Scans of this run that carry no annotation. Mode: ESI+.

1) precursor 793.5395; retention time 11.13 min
103.0767:21.4, 115.0751:22.4, 117.0910:35.5, 161.1162:34.7, 179.1129:22.3
233.1740:24.2, 331.2057:19.3, 433.2753:23.7, 447.2925:23.4, 491.3194:27.8
497.8183:18.8, 535.3447:20.0, 549.3630:19.8, 563.3753:29.7, 593.3863:33.5
594.3880:19.8, 607.4030:31.4, 621.4155:19.2, 651.4271:41.8, 652.4374:18.6
665.4470:19.8, 666.4456:20.9, 679.4565:20.0, 695.4549:21.9, 696.4560:22.8
709.4678:37.6, 753.4991:20.8, 754.5054:22.1, 783.5084:18.6, 788.5478:20.7
789.5355:73.4, 789.8679:57.0, 790.1965:50.0, 790.5329:24.6, 791.2941:23.4
793.5396:100.0

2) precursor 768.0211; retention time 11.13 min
103.0746:20.0, 115.0768:30.1, 117.0916:33.1, 156.0915:20.0, 179.1167:30.0
219.1597:20.5, 233.1734:40.8, 244.1646:22.6, 313.1957:22.3, 389.2505:31.8
419.2593:21.2, 447.2897:60.8, 448.2936:19.9, 491.3134:28.6, 505.3312:38.9
535.3442:34.2, 562.8658:27.0, 563.3809:24.1, 577.3771:35.8, 593.3925:23.5
607.4044:19.9, 619.4008:22.6, 621.4196:21.2, 637.4111:28.9, 638.4162:24.5
651.4294:39.0, 665.4449:25.8, 695.4592:22.4, 709.4656:33.1, 723.4874:25.0
732.9824:19.9, 753.4904:28.0, 763.7522:23.5, 765.1751:20.3, 765.5004:35.5
768.0206:100.0

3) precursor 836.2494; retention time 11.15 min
97.0664:18.5, 115.0754:23.1, 117.0917:43.9, 161.1165:21.6, 175.1347:37.3
233.1772:31.8, 389.2524:42.6, 433.2759:21.0, 447.2933:56.3, 491.3214:21.7
505.3347:60.7, 549.3594:32.9, 561.3615:18.6, 563.3768:48.8, 564.3756:25.5
607.4038:44.7, 619.4072:30.4, 621.4227:39.2, 665.4460:25.5, 679.4563:45.6
723.4857:45.1, 737.4991:41.5, 781.5260:19.6, 793.5286:21.4, 794.5211:34.4
795.5393:22.2, 820.5403:25.7, 825.5530:19.2, 830.9084:21.6, 832.0582:22.0
833.2316:21.0, 833.5580:18.6, 833.9006:23.8, 834.2599:24.9, 834.5956:52.2
836.2511:100.0

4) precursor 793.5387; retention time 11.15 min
115.0744:15.1, 117.0904:21.5, 161.1179:18.4, 173.1175:16.0, 179.1149:25.5
375.2326:18.5, 389.2498:19.5, 433.2764:23.9, 477.2980:16.7, 491.3205:20.2
535.3475:15.2, 549.3589:35.6, 563.3748:22.8, 593.3909:31.2, 594.3867:18.9
606.3831:17.6, 607.4015:30.2, 608.4045:14.5, 651.4301:35.4, 665.4437:16.5
666.4445:13.8, 678.4512:15.9, 695.4587:21.5, 709.4683:44.9, 710.4763:17.6
753.4978:23.5, 767.5073:24.2, 789.2009:27.0, 789.2698:17.6, 789.5400:46.2
789.8053:13.8, 789.8632:36.9, 790.2008:18.2, 790.5369:16.8, 790.8698:13.8
793.5406:100.0

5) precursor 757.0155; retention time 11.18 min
117.0918:14.0, 143.1061:13.0, 161.1172:14.9, 175.1318:16.8, 361.2227:14.4
433.2762:12.8, 447.2911:24.4, 453.2962:13.7, 491.3183:19.0, 505.3337:13.7
535.3439:16.2, 549.3592:23.9, 563.3747:19.4, 593.3835:13.0, 594.3859:13.3
605.3900:16.5, 607.4064:21.2, 651.4261:35.7, 665.4426:31.0, 666.4446:13.4
695.4550:12.7, 709.4726:29.9, 723.4860:32.0, 724.4871:14.8, 751.7727:13.2
752.5070:15.5, 752.7598:24.8, 753.0054:14.8, 753.2651:13.0, 753.5043:31.2
754.4989:22.4, 754.8476:18.7, 755.0115:13.1, 755.1831:25.9, 755.5137:36.9
757.0151:100.0

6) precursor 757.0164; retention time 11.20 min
115.0759:13.0, 117.0914:22.0, 161.1178:12.7, 175.1329:17.8, 208.1371:13.8
389.2492:12.9, 433.2789:24.4, 447.2962:26.1, 491.3209:20.5, 505.3363:12.9
535.3463:16.6, 549.3610:33.1, 563.3789:12.0, 593.3849:20.9, 607.4042:19.8
608.4062:14.9, 619.4007:15.7, 621.4138:13.0, 651.4279:25.9, 652.4336:12.6
665.4400:27.7, 695.4534:17.3, 709.4719:26.5, 723.4835:28.3, 724.4909:12.0
751.5204:13.1, 752.5099:18.1, 752.7576:14.1, 753.0117:19.3, 753.5057:30.8
753.8585:12.8, 754.5098:16.7, 754.7438:12.2, 754.8502:15.2, 755.1779:16.7
757.0159:100.0

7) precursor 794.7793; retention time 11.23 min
101.0572:9.0, 115.0766:11.3, 147.1037:9.9, 157.1015:12.1, 157.1223:10.3
172.1089:10.4, 175.1325:9.0, 375.2333:9.0, 387.2346:9.4, 417.2580:13.3
419.2614:13.5, 433.2829:11.9, 447.2928:10.4, 505.3369:14.3, 521.3305:10.2
535.3415:12.1, 563.3762:10.9, 577.3831:10.1, 593.3846:18.9, 599.8817:9.1
607.4047:23.1, 621.4250:12.5, 637.4158:10.1, 651.4274:9.0, 663.4346:9.2
665.4444:12.8, 695.4544:21.4, 709.4719:21.3, 723.4888:9.2, 753.5084:15.1
758.2565:10.7, 767.5112:14.8, 791.2643:10.9, 792.3077:10.9, 792.5580:20.3
794.7805:100.0

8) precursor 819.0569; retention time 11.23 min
115.0755:40.3, 117.0921:60.1, 157.1034:42.1, 161.1184:37.8, 173.1181:41.9
175.1343:62.5, 233.1756:37.7, 331.2116:39.7, 375.2364:38.1, 388.2378:33.3
389.2528:70.2, 447.2916:51.9, 491.3198:61.2, 505.3360:70.8, 549.3602:56.9
563.3762:63.0, 593.3882:37.5, 607.4058:56.0, 619.4055:38.1, 621.4175:82.3
622.4230:51.0, 651.4228:38.3, 665.4484:74.5, 679.4604:100.0, 680.4738:40.4
695.4602:32.3, 723.4840:63.5, 737.5026:58.3, 753.4906:34.4, 767.5144:36.7
781.5272:56.0, 782.5312:39.1, 795.5455:59.3, 815.8994:39.2, 816.2337:39.9
819.0547:63.0

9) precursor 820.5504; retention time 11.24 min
115.0750:36.6, 117.0917:50.6, 157.1055:33.8, 161.1194:41.1, 175.1326:50.5
179.1136:35.0, 233.1759:40.6, 313.2003:29.7, 375.2335:44.9, 389.2518:68.2
447.2929:56.9, 491.3221:45.2, 505.3366:81.8, 549.3594:38.3, 563.3782:53.8
564.3877:30.4, 607.4020:60.4, 619.4031:29.9, 621.4180:77.5, 622.4265:29.7
651.4297:31.8, 665.4424:48.1, 677.4460:43.9, 679.4619:84.2, 680.4675:40.6
723.4852:44.7, 737.5061:61.7, 781.5292:43.9, 795.5407:61.4, 816.2302:29.3
818.0697:29.4, 818.2146:49.7, 818.5587:65.3, 818.8051:30.3, 818.8894:43.7
820.5505:100.0

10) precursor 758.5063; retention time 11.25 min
115.0751:8.0, 173.1188:7.6, 375.2353:7.9, 433.2746:10.8, 447.2953:9.2
477.3040:8.9, 491.3214:9.9, 497.8212:7.3, 505.3309:9.4, 535.3483:7.4
549.3608:19.9, 563.3760:10.0, 593.3865:11.0, 607.4019:18.7, 621.4201:15.4
651.4302:13.0, 665.4427:17.1, 666.4464:7.9, 695.4519:7.7, 709.4755:13.3
710.4721:7.9, 723.4862:9.8, 724.4885:8.6, 752.5131:7.6, 752.7604:10.0
753.0118:15.3, 753.2598:10.9, 753.4989:13.4, 755.1859:8.4, 755.5185:13.5
755.7761:12.2, 756.0324:18.5, 756.2886:7.5, 756.5304:7.7, 756.7689:32.3
758.5081:100.0

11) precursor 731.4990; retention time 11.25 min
115.0771:38.7, 117.0912:92.7, 157.1225:37.6, 161.1175:39.1, 175.1328:40.0
183.1016:32.7, 208.1344:36.6, 219.1583:30.3, 233.1744:47.1, 266.1803:30.7
288.1948:39.1, 375.2417:30.3, 433.2792:52.0, 445.2709:30.5, 446.2782:33.8
447.2934:100.0, 491.3192:48.0, 505.3414:49.2, 549.3566:39.4, 563.3762:54.4
593.3912:78.1, 605.3903:31.2, 607.4049:44.1, 608.4079:32.7, 619.3969:49.2
621.4174:33.8, 637.4210:40.2, 651.4302:34.8, 663.4284:32.9, 665.4384:42.2
666.4454:36.6, 679.4521:45.8, 709.4736:47.7, 723.4838:50.3, 724.4931:47.3
731.5022:90.1

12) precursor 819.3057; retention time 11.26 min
115.0754:37.8, 117.0913:75.3, 157.1040:58.4, 175.1340:81.6, 233.1769:73.1
313.1996:34.4, 331.2101:36.3, 389.2484:84.2, 445.2810:34.4, 447.2939:68.6
491.3165:47.8, 505.3328:100.0, 549.3567:51.5, 563.3773:92.3, 593.3818:33.5
607.4022:60.3, 608.4026:41.1, 621.4173:97.0, 651.4316:36.5, 665.4452:58.5
677.4440:35.0, 679.4601:80.5, 680.4642:46.7, 723.4891:44.6, 737.5004:84.7
781.5305:73.6, 795.5466:37.0, 811.5466:42.8, 815.5554:36.7, 815.9053:52.9
816.2367:39.4, 819.3103:83.2

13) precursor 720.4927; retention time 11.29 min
117.0925:28.8, 161.1181:26.5, 175.1345:25.8, 186.1219:22.1, 331.2093:18.5
389.2484:18.6, 433.2775:28.2, 447.2950:37.3, 477.3018:19.6, 491.3206:37.4
492.3235:23.0, 503.3168:18.0, 505.3345:32.4, 517.3352:18.1, 535.3468:18.4
549.3616:46.4, 550.3668:19.6, 561.3608:18.6, 563.3784:27.7, 564.3810:30.5
591.3834:20.0, 593.3879:33.0, 607.4036:67.0, 608.4061:21.9, 619.4052:17.9
621.4172:34.1, 637.4116:20.4, 651.4301:38.0, 665.4495:36.8, 666.4476:20.9
679.4600:29.7, 695.4548:21.2, 709.4730:39.8, 716.2372:21.2, 716.7389:19.0
720.4933:100.0

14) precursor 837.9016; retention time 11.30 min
115.0756:7.2, 117.0932:8.6, 173.1178:7.4, 175.1313:14.5, 179.1144:6.7
219.1590:9.2, 233.1723:7.6, 375.2397:9.0, 389.2522:7.2, 433.2778:8.1
446.7764:6.9, 447.2920:16.2, 505.3351:7.0, 549.3647:14.1, 563.3680:8.5
564.3796:8.0, 608.4782:7.8, 621.4166:8.4, 651.4210:6.7, 665.4407:10.2
679.4563:11.7, 709.4753:8.3, 723.4847:8.0, 724.4896:8.3, 737.5024:6.5
738.5117:6.4, 795.0280:11.0, 818.5535:6.7, 820.0496:6.6, 820.2713:7.4
833.5583:7.5, 834.2822:6.7, 835.2648:8.3, 835.9166:41.7, 836.2492:25.8
837.9011:100.0

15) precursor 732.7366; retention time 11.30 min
117.0913:19.0, 143.1056:18.1, 161.1164:18.4, 175.1343:26.5, 215.1454:21.1
227.1226:12.1, 233.1745:18.3, 237.1595:16.4, 273.1890:13.9, 375.2330:14.8
433.2758:15.8, 439.2686:11.3, 447.2980:15.7, 448.2974:13.0, 491.3188:23.5
505.3363:23.5, 535.3480:12.7, 549.3603:19.1, 557.3727:13.8, 563.3744:17.8
579.3734:11.3, 593.3846:19.5, 607.4033:13.8, 621.4229:12.3, 626.4093:11.8
635.4174:14.0, 651.4294:12.7, 652.4277:12.8, 665.4473:17.1, 666.4464:11.7
695.4529:13.6, 709.4697:17.0, 710.4842:11.3, 723.4781:18.1, 729.6966:11.4
732.7384:100.0

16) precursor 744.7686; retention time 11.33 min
103.0751:36.9, 115.0752:35.0, 117.0929:79.9, 147.1025:46.1, 157.1016:43.6
173.1189:52.0, 175.1328:56.4, 233.1747:46.8, 266.1820:34.6, 375.2410:36.0
389.2506:47.0, 424.7716:35.5, 433.2791:65.0, 447.2908:48.6, 491.3210:63.8
504.3261:47.7, 505.3357:39.6, 535.3469:35.3, 549.3613:65.6, 550.3663:37.1
563.3825:46.6, 584.4110:41.9, 593.3843:75.6, 594.3878:50.0, 606.3959:43.0
607.4021:91.0, 608.4051:34.8, 651.4288:80.8, 665.4481:100.0, 695.4542:36.4
709.4677:95.9, 723.4912:41.6, 741.4971:56.4, 741.7513:43.7, 742.5122:43.0
744.7755:37.8

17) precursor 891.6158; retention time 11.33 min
101.0594:11.3, 117.0910:24.7, 173.1160:14.6, 175.1328:22.7, 219.1588:13.1
233.1740:14.6, 447.2900:12.2, 491.3206:13.8, 539.2408:85.3, 540.2485:15.4
591.2620:100.0, 592.2627:52.1, 593.2657:12.4, 607.4079:11.5, 608.2654:15.0
609.2720:32.9, 610.2750:28.0, 615.2581:18.6, 665.4427:12.9, 679.4541:10.8
723.4965:11.2, 781.5270:11.7, 839.5732:13.9, 869.5701:11.7, 870.5543:17.1
871.5919:14.1, 871.9193:25.9, 872.2569:26.7, 872.5953:14.1, 886.9250:15.9
887.2666:13.3, 887.5710:57.6, 888.5725:88.8, 889.2943:11.4, 889.5764:35.9
891.6031:29.0

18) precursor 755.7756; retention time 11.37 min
103.0751:35.2, 157.1036:37.1, 161.1173:51.2, 173.1165:42.6, 175.1351:49.7
199.1281:35.2, 233.1754:37.4, 389.2477:49.4, 417.2584:37.3, 433.2811:45.4
447.2910:68.6, 477.3004:52.0, 491.3180:52.2, 505.3340:59.9, 526.8448:36.2
533.3492:39.2, 535.3448:68.0, 549.3616:72.4, 555.3571:46.9, 563.3753:67.3
593.3894:58.6, 607.4005:63.1, 608.4070:34.7, 637.4125:37.3, 651.4269:100.0
665.4421:64.5, 696.4482:35.2, 709.4664:73.6, 710.4719:53.3, 723.4886:63.0
752.0287:41.2, 752.7607:67.9, 753.0118:66.3, 753.2673:51.3, 753.5272:85.4
755.7776:44.8

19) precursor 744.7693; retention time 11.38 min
117.0907:44.1, 161.1179:56.0, 173.1159:52.8, 175.1333:53.5, 179.1163:30.2
205.1437:32.2, 233.1725:40.4, 371.2423:35.4, 389.2505:32.9, 433.2818:38.5
491.3182:69.4, 505.3353:39.6, 535.3397:42.9, 540.3466:31.2, 549.3622:100.0
550.3658:35.2, 555.3587:39.7, 577.8768:30.7, 593.3876:62.5, 607.4052:81.0
619.3933:29.7, 637.4158:35.2, 648.9213:32.6, 651.4272:61.2, 665.4431:68.8
666.4452:33.4, 693.4532:31.0, 695.4579:51.2, 709.4725:45.1, 721.4738:32.1
723.4866:56.3, 724.4935:29.7, 741.4962:45.3, 741.7546:46.2, 742.5065:39.4

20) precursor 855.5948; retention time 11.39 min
115.0748:12.2, 117.0918:19.1, 157.1036:17.2, 175.1347:25.7, 233.1737:20.0
375.2378:9.7, 389.2513:12.4, 447.2937:21.6, 491.3228:16.8, 505.3350:27.6
506.3360:10.4, 549.3593:13.8, 563.3774:25.7, 564.3782:13.6, 607.4026:14.8
621.4175:20.6, 622.4185:15.1, 665.4422:23.0, 666.4496:10.0, 679.4569:16.0
723.4898:21.5, 724.4930:11.4, 735.4855:10.0, 737.5027:20.9, 781.5269:15.2
795.5424:13.1, 839.5699:17.4, 848.2592:11.6, 849.9359:13.4, 852.2433:17.7
852.5776:34.4, 852.9080:21.9, 853.2430:16.5, 853.5980:13.2, 853.9418:16.5
855.5950:100.0

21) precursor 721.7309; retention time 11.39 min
117.0904:8.9, 173.1173:6.1, 175.1323:7.9, 186.1254:5.8, 313.1960:5.1
375.2405:5.0, 389.2488:5.5, 433.2762:8.8, 447.2953:6.2, 477.3040:7.5
491.3170:11.3, 505.3358:7.0, 535.3436:7.3, 546.3566:5.7, 549.3585:12.1
562.3675:5.0, 563.3745:8.2, 577.3738:4.9, 593.3862:8.4, 607.4021:9.6
621.4156:10.4, 651.4247:7.6, 665.4420:11.0, 679.4579:7.7, 695.4603:5.7
709.4736:10.5, 710.4776:5.3, 715.4996:6.3, 715.9775:5.4, 716.2377:11.7
716.4874:7.1, 719.0005:5.0, 719.2580:4.9, 719.5026:8.3, 719.7610:5.6
721.7324:100.0

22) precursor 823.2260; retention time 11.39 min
117.0918:3.7, 175.1338:5.6, 233.1791:5.7, 255.1571:3.6, 389.2541:4.9
447.2925:5.3, 505.3358:10.9, 549.3588:5.2, 563.3752:11.1, 607.4009:7.3
621.4208:10.2, 622.4175:3.8, 665.4467:5.1, 677.4432:3.7, 679.4637:7.2
723.4818:7.2, 737.5031:4.4, 738.5085:3.8, 781.5287:6.1, 783.5165:3.6
783.7668:6.5, 795.5375:3.6, 814.9001:3.6, 815.5548:3.7, 818.7950:4.1
819.0539:4.7, 819.3005:3.7, 819.5685:5.9, 820.0409:9.2, 820.2902:23.4
820.5473:21.9, 820.8015:9.8, 821.0511:9.4, 821.2440:19.3, 821.5755:33.6
823.2256:100.0

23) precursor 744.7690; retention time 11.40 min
103.0741:42.1, 115.0768:51.3, 117.0909:60.2, 161.1171:74.2, 173.1161:35.9
175.1325:38.9, 219.1589:38.8, 233.1732:41.1, 277.2003:33.4, 389.2524:49.2
433.2741:50.3, 447.2946:53.7, 475.3089:29.5, 491.3189:78.3, 504.3226:30.7
505.3326:66.8, 535.3482:30.6, 549.3581:100.0, 550.3623:33.5, 563.3766:60.9
593.3882:53.2, 594.3884:34.6, 607.4026:96.3, 608.4061:38.9, 621.4167:37.3
649.4198:35.4, 651.4300:86.8, 665.4483:79.8, 666.4470:28.2, 695.4562:34.6
709.4708:87.2, 710.4710:33.4, 723.4846:36.9, 741.9988:28.2, 742.5063:31.4
744.7687:33.4

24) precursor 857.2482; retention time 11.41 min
115.0754:5.1, 117.0919:9.7, 161.1183:5.8, 173.1165:6.2, 175.1332:10.5
233.1741:5.2, 331.2098:5.8, 389.2536:9.5, 433.2763:5.4, 447.2921:9.0
491.3184:7.0, 505.3360:12.9, 549.3585:10.4, 563.3752:17.0, 564.3771:6.0
607.3990:9.2, 621.4174:11.4, 665.4429:9.5, 666.4525:8.1, 679.4561:9.4
680.4607:5.8, 723.4864:15.6, 737.5023:8.8, 781.5284:5.5, 782.5280:5.1
795.5437:6.7, 839.5665:5.5, 850.2494:5.2, 852.9138:5.2, 853.5869:10.5
853.9445:7.7, 854.2747:9.9, 854.6107:10.5, 855.2610:24.5, 855.5952:60.5
857.2498:100.0

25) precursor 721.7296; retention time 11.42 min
173.1170:4.0, 175.1313:4.8, 208.1404:4.1, 215.1431:4.6, 233.1752:4.0
375.2348:4.3, 389.2529:5.7, 433.2727:4.0, 447.2907:8.6, 459.2899:4.1
491.3187:7.7, 505.3352:6.9, 535.3420:8.3, 540.3509:3.9, 549.3638:11.2
563.3748:12.6, 593.3870:7.0, 607.4028:9.6, 608.4033:4.7, 621.4114:5.5
651.4285:6.9, 665.4430:10.9, 666.4466:4.0, 677.4462:6.6, 679.4598:10.2
695.4576:5.3, 696.4601:4.8, 709.4716:9.4, 715.9897:4.7, 716.2360:7.9
716.4845:5.7, 716.7410:5.3, 717.2406:4.0, 719.2469:5.8, 719.5050:4.0
721.7324:100.0

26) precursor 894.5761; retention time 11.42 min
103.0741:13.6, 115.0752:11.0, 117.0913:29.0, 157.1047:13.1, 161.1158:16.3
173.1169:18.4, 175.1333:18.9, 219.1582:15.6, 233.1746:14.6, 433.2792:15.9
447.2951:11.6, 491.3252:10.9, 505.3312:13.2, 539.2421:100.0, 540.2444:38.1
541.2446:12.2, 563.3754:15.1, 615.2545:21.1, 616.2610:14.7, 665.4449:15.6
679.4597:10.5, 723.4866:15.3, 737.5056:15.8, 781.5259:14.7, 825.5508:11.0
839.5635:11.0, 871.5928:19.6, 871.9236:28.4, 872.2533:27.3, 872.5874:10.8
883.5881:12.7, 890.9427:21.1, 891.2762:30.2, 891.6047:39.6, 891.9447:34.7
892.2775:17.4

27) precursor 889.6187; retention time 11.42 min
99.0793:11.8, 115.0752:20.8, 117.0916:19.1, 155.1054:12.0, 157.1033:11.6
161.1170:14.2, 173.1187:25.3, 175.1319:28.0, 233.1760:25.0, 447.2897:16.4
491.3143:13.0, 539.2410:100.0, 540.2455:21.2, 563.3748:15.0, 591.2574:97.0
592.2616:49.5, 607.3978:19.9, 608.2560:15.4, 609.2703:60.2, 610.2709:21.4
621.4114:14.2, 665.4433:17.6, 723.4872:12.7, 781.5294:15.5, 782.5319:12.3
869.5526:13.8, 871.5915:13.2, 885.2818:11.1, 885.6138:13.9, 885.9514:11.3
886.2603:42.9, 886.5988:58.0, 886.9346:85.9, 887.2748:37.3, 887.5662:83.6
887.9347:16.4

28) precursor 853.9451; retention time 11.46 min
115.0751:49.1, 117.0909:70.3, 161.1179:42.7, 173.1171:45.6, 175.1341:63.5
179.1184:30.2, 186.1219:29.0, 233.1748:54.7, 331.2106:27.8, 389.2527:79.9
433.2752:37.9, 447.2925:100.0, 491.3206:63.8, 505.3375:82.5, 549.3621:69.6
563.3781:75.7, 607.4007:78.6, 621.4199:90.8, 622.4210:45.7, 665.4441:61.1
666.4468:27.8, 679.4597:78.9, 680.4633:43.6, 723.4913:70.6, 724.4913:28.4
735.4828:28.7, 737.5022:53.7, 781.5320:67.2, 796.5502:30.1, 839.5718:41.6
850.5990:41.8, 850.9193:63.6, 851.2545:29.4, 851.5895:32.2, 852.2475:90.4
853.9438:90.6

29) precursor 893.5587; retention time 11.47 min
115.0777:16.5, 117.0920:16.6, 161.1182:9.2, 173.1167:7.9, 175.1326:12.3
233.1757:9.9, 237.1572:10.6, 447.2899:10.6, 505.3314:9.8, 539.2431:100.0
540.2451:49.9, 541.2462:8.3, 549.3630:7.5, 593.3884:9.6, 607.4036:9.2
608.4052:7.3, 621.4189:12.1, 665.4468:12.5, 666.4543:7.6, 679.4592:7.4
709.4694:8.3, 723.4835:13.5, 767.5103:7.5, 781.5309:12.6, 825.5595:8.5
839.5733:8.7, 871.5923:8.6, 871.9276:17.7, 872.2544:8.7, 872.9172:8.2
890.2943:8.3, 890.9423:21.5, 891.2760:29.2, 891.6091:45.4, 891.9454:15.7
893.5595:44.2

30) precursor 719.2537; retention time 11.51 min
115.0757:31.8, 117.0915:46.3, 161.1197:32.8, 208.1379:34.9, 219.1589:31.1
233.1744:40.3, 431.2723:31.4, 433.2778:43.4, 447.2939:61.9, 475.3114:44.6
491.3173:45.4, 505.3351:75.3, 549.3622:58.6, 562.3618:27.3, 563.3759:62.8
590.8868:27.6, 593.3907:50.0, 607.4048:76.5, 612.4002:27.3, 621.4219:61.0
622.4175:29.2, 637.4194:39.2, 651.4288:77.1, 665.4451:100.0, 677.4493:27.6
679.4570:47.6, 695.4550:28.2, 709.4680:86.2, 715.9738:27.1, 716.2306:27.1
716.4913:30.8, 719.2627:40.1

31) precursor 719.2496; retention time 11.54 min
115.0750:42.7, 117.0903:80.7, 161.1174:39.4, 175.1317:42.3, 205.1419:38.7
208.1392:38.4, 237.1564:36.9, 331.2141:38.4, 389.2510:66.3, 402.2522:34.4
433.2754:65.2, 446.2814:42.6, 447.2907:90.3, 453.2889:39.4, 477.3005:35.6
491.3151:100.0, 505.3328:66.5, 511.3346:32.6, 535.3510:41.1, 549.3585:86.3
555.3597:34.0, 563.3749:60.2, 593.3818:53.5, 607.3983:89.9, 608.4041:50.9
621.4150:69.6, 637.4167:46.6, 651.4302:79.5, 665.4420:82.1, 679.4599:71.8
695.4541:43.3, 709.4681:59.9, 715.2363:40.6, 715.4935:35.4, 716.2373:42.0
716.4802:59.5

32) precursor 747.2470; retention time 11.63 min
117.0899:4.9, 175.1332:5.9, 186.1228:4.5, 233.1760:4.7, 266.1787:4.7
357.2241:5.1, 447.2894:5.5, 475.3022:4.6, 491.3196:5.0, 492.3239:5.6
505.3329:6.1, 535.3458:6.9, 549.3588:8.0, 563.3738:6.0, 593.3813:7.6
607.4008:11.5, 608.4073:5.3, 621.4167:7.1, 637.4121:6.9, 651.4246:7.8
665.4409:13.4, 666.4509:4.5, 695.4529:4.9, 709.4694:8.1, 710.4752:5.0
723.4808:4.9, 741.4999:4.7, 741.7499:8.5, 742.0043:7.9, 742.2580:4.5
742.5045:4.5, 744.5209:4.5, 744.7681:5.1, 745.0137:12.0, 745.5015:4.8
747.2468:100.0

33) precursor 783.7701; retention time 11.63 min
115.0768:8.3, 117.0919:9.0, 157.1026:6.6, 173.1174:6.6, 175.1304:7.7
219.1573:9.1, 375.2310:9.0, 389.2496:8.5, 417.2653:6.5, 417.7626:7.3
424.2769:7.2, 433.2779:6.6, 447.2910:10.1, 477.3035:6.9, 491.3150:12.0
505.3344:6.6, 535.3450:10.5, 549.3610:12.1, 563.3715:9.9, 593.3883:13.3
607.4004:13.9, 621.4158:6.5, 637.4156:9.6, 651.4291:9.6, 665.4424:13.5
709.4719:9.1, 710.4657:14.6, 723.4842:10.4, 778.2781:7.3, 778.5239:8.9
780.5049:7.7, 781.2900:8.5, 781.5359:16.9, 781.7867:9.8, 782.0432:7.0
783.7704:100.0

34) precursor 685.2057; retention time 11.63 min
117.0905:11.3, 157.1053:8.7, 175.1362:10.6, 179.1159:8.7, 208.1325:7.2
215.1456:7.0, 266.1815:6.5, 302.2012:6.2, 313.1914:6.4, 389.2518:9.0
402.2585:8.8, 433.2725:6.5, 447.2914:15.1, 453.2937:12.0, 491.3209:14.2
505.3316:19.2, 533.8466:7.8, 535.3383:7.1, 541.3483:7.9, 549.3588:18.8
550.3614:7.8, 563.3710:18.0, 564.3743:7.1, 593.3882:7.7, 597.3940:6.7
607.4017:13.3, 608.3989:11.1, 621.4164:12.9, 622.4146:7.6, 651.4316:10.5
665.4465:8.2, 666.4393:8.9, 679.4556:9.5, 679.7099:6.8, 680.4555:21.0
685.2071:100.0

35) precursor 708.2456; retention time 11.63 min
117.0905:47.9, 161.1169:46.0, 173.1173:38.8, 175.1333:37.4, 179.1147:29.2
233.1749:42.2, 266.1778:31.8, 313.1964:34.3, 389.2511:36.5, 424.2706:51.1
433.2751:61.9, 447.2894:73.4, 482.3142:30.1, 489.3152:29.5, 491.3134:66.8
492.3191:29.5, 505.3344:63.3, 511.3309:35.0, 549.3581:100.0, 563.3766:48.4
593.3843:73.4, 607.4011:86.7, 608.4031:43.9, 619.3964:30.8, 621.4161:68.4
651.4266:76.9, 665.4423:70.2, 666.4439:29.4, 679.4586:62.3, 705.2234:49.0
705.4786:44.5, 705.7241:31.3, 705.9798:48.6, 708.2498:37.3

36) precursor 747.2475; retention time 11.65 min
115.0738:6.5, 117.0909:7.1, 173.1183:4.4, 375.2337:4.9, 389.2477:4.8
433.2789:7.3, 447.2933:5.8, 477.3059:4.6, 491.3203:6.7, 497.3136:4.8
505.3326:6.0, 533.3458:5.3, 535.3466:4.7, 549.3595:6.7, 555.8557:3.8
563.3748:6.7, 593.3849:8.6, 607.3998:12.7, 608.4055:4.8, 621.4190:6.5
637.4103:3.7, 651.4297:9.6, 665.4427:10.8, 666.4459:4.2, 679.4575:4.3
695.4489:4.4, 709.4689:6.3, 723.4871:10.5, 740.7667:3.9, 741.7525:8.8
742.0006:7.0, 744.5072:4.8, 744.7669:7.2, 745.0143:7.2, 745.2692:5.1
747.2488:100.0

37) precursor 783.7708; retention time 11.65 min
117.0902:7.1, 161.1172:7.0, 173.1180:7.2, 175.1319:7.3, 375.2357:8.4
389.2502:6.1, 433.2750:10.2, 447.2856:6.0, 491.3148:6.4, 505.3318:6.9
535.3427:11.0, 549.3563:6.9, 564.3782:6.2, 577.3746:7.4, 593.3855:10.8
605.3895:7.8, 607.4009:10.3, 613.4058:6.0, 651.4300:11.5, 665.4464:11.3
695.4517:7.4, 709.4763:7.9, 723.4871:10.2, 737.4884:6.7, 747.2478:6.9
767.5151:7.5, 777.0334:7.1, 777.2901:6.3, 778.2787:6.6, 778.7682:5.9
780.2690:5.8, 781.0422:9.4, 781.2929:14.1, 781.5379:8.8, 781.7934:7.3
783.7718:100.0

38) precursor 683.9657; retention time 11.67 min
117.0906:29.3, 175.1327:42.4, 219.1604:27.3, 273.1844:44.5, 295.2012:34.0
331.7332:29.3, 389.2505:66.3, 410.2655:27.3, 423.2663:29.5, 447.2915:76.4
460.2970:29.3, 475.3002:36.2, 482.3083:32.3, 491.3203:36.0, 505.3344:79.2
518.3436:34.7, 547.3590:37.8, 549.3596:100.0, 550.3667:35.6, 561.3629:28.8
563.3726:81.3, 607.4048:69.4, 608.4096:46.1, 620.4189:29.3, 621.4115:48.1
622.4185:39.7, 651.4271:87.1, 652.4249:30.1, 665.4444:65.9, 677.4484:33.6
679.4611:53.1, 679.9559:46.3, 680.4605:29.3, 681.4637:28.2, 681.7180:33.0
683.9708:71.8

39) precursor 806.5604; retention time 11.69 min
115.0765:85.0, 117.0911:49.8, 155.1107:37.1, 172.1063:34.2, 173.1169:42.2
175.1327:71.7, 231.1590:38.0, 233.1765:42.4, 244.1638:53.4, 389.2512:44.1
447.2952:64.6, 491.3188:55.1, 497.3165:38.8, 549.3642:44.9, 563.3768:88.0
593.3844:44.7, 621.4279:44.3, 665.4463:46.0, 677.4394:37.1, 679.4527:68.2
695.4500:45.8, 709.4645:69.0, 710.4760:37.1, 723.4824:34.4, 737.4919:42.6
753.4962:37.4, 767.5091:47.5, 768.5145:54.2, 801.2238:48.5, 803.5432:57.4
803.8777:100.0, 804.2068:37.1, 804.5582:38.8, 806.5580:96.6

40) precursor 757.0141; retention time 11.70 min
173.1151:61.7, 175.1299:57.6, 179.1151:66.0, 201.1310:52.0, 219.1599:83.1
233.1747:52.0, 275.1915:46.1, 331.2077:38.3, 375.2356:65.7, 447.2945:64.1
468.8013:38.9, 491.3210:36.7, 505.3329:74.0, 518.3408:35.9, 519.3336:42.4
521.3324:48.8, 535.3483:68.1, 540.3589:35.7, 549.3626:98.9, 563.3807:55.2
570.3641:36.2, 575.3677:37.5, 582.3740:35.7, 607.4027:96.8, 623.4050:47.2
651.4263:49.1, 665.4419:57.1, 670.4340:44.5, 679.4495:42.1, 711.4812:47.5
723.4797:36.2, 751.2584:49.9, 752.7635:51.8, 754.5137:44.0, 755.1743:50.9
757.0185:100.0

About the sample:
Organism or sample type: Cyanobacteria
Acquired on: maXis
Data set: Cyanobacteria Plate 32 33 34
Tags: cyanobacterial extracts
Accession: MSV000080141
